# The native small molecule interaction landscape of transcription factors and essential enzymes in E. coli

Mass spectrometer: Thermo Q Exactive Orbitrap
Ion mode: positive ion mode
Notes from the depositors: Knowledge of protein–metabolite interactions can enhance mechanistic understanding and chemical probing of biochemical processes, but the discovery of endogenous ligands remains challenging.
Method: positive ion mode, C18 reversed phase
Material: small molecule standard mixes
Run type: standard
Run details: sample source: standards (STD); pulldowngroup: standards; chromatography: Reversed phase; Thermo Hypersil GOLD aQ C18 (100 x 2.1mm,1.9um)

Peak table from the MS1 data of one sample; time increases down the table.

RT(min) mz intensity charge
0.76 236.977 5.9e4 -
0.76 385.995 5.7e4 -
0.76 162.969 5.1e4 -
0.76 250.894 4.6e4 -
0.76 365.855 4.1e4 -
0.76 384.819 3.7e4 -
0.76 400.801 3.6e4 -
0.76 293.896 3.5e4 -
0.76 210.948 3.5e4 -
0.76 334.854 3.4e4 -
0.76 609.813 3.3e4 -
0.76 351.839 3.1e4 -
0.76 363.827 2.7e4 -
0.76 170.096 2.1e4 -
0.78 295.892 2.4e5 -
0.78 218.868 1.7e5 -
0.78 266.938 7.6e4 -
0.78 246.902 7.2e4 -
0.78 206.995 5.9e4 -
0.78 279.917 5.0e4 -
0.78 531.800 4.8e4 -
0.78 195.875 4.4e4 -
0.78 225.886 4.2e4 -
0.78 348.071 2.9e4 -
0.80 274.897 1.5e5 -
0.80 236.878 1.3e5 -
0.80 234.952 9.7e4 -
0.80 180.888 9.6e4 -
0.80 263.876 8.1e4 -
0.80 408.788 8.0e4 -
0.80 226.923 4.8e4 -
0.80 219.876 4.7e4 -
0.80 406.858 2.8e4 -
0.82 160.953 2.2e5 -
0.82 207.008 1.5e5 -
0.82 363.790 1.4e5 -
0.82 463.022 1.1e5 -
0.82 490.993 7.7e4 -
0.82 416.026 6.6e4 -
0.82 190.964 5.9e4 -
0.82 328.981 5.5e4 -
0.82 203.881 4.6e4 -
0.82 396.897 4.4e4 -
0.82 179.013 4.3e4 -
0.82 176.998 4.0e4 -
0.82 316.797 3.6e4 -
0.82 239.017 3.3e4 -
0.82 324.943 3.2e4 -
0.82 299.295 3.2e4 -
0.82 233.011 2.4e4 -
0.83 336.894 1.1e5 -
0.83 250.967 1.1e5 -
0.83 221.982 3.2e4 -
0.83 435.812 3.1e4 -
0.83 349.902 2.8e4 -
0.83 223.118 2.8e4 -
0.83 377.806 2.5e4 -
0.85 252.980 2.4e5 -
0.85 236.985 2.2e5 -
0.85 398.910 2.2e5 1
0.85 265.002 2.2e5 -
0.85 386.959 2.0e5 -
0.85 278.979 1.9e5 -
0.85 416.920 1.6e5 -
0.85 380.899 1.5e5 -
0.85 193.029 1.4e5 -
0.85 476.924 1.3e5 -
0.85 409.007 1.3e5 -
0.85 330.993 1.3e5 -
0.85 358.988 1.3e5 -
0.85 376.999 1.1e5 -
0.85 269.964 1.1e5 -
0.85 270.945 9.4e4 -
0.85 273.055 8.6e4 -
0.85 270.990 7.2e4 -
0.85 224.984 7.0e4 -
0.85 163.039 6.9e4 -
0.85 208.990 6.8e4 -
0.85 319.043 6.4e4 -
0.85 312.983 6.0e4 -
0.85 259.039 5.5e4 -
0.85 279.977 5.2e4 -
0.85 283.013 5.0e4 -
0.85 321.978 4.7e4 -
0.85 301.032 4.6e4 -
0.85 297.977 4.3e4 -
0.85 430.936 4.2e4 -
0.85 284.970 4.1e4 -
0.85 272.943 3.9e4 -
0.85 153.055 3.8e4 -
0.85 227.000 3.6e4 -
0.85 311.993 3.6e4 -
0.85 221.024 3.0e4 -
0.85 167.070 2.6e4 -
0.87 192.979 1.1e5 -
0.87 429.928 6.8e4 -
0.87 174.969 4.3e4 -
0.87 216.963 3.2e4 -
0.87 208.954 2.8e4 -
0.87 408.825 2.5e4 -
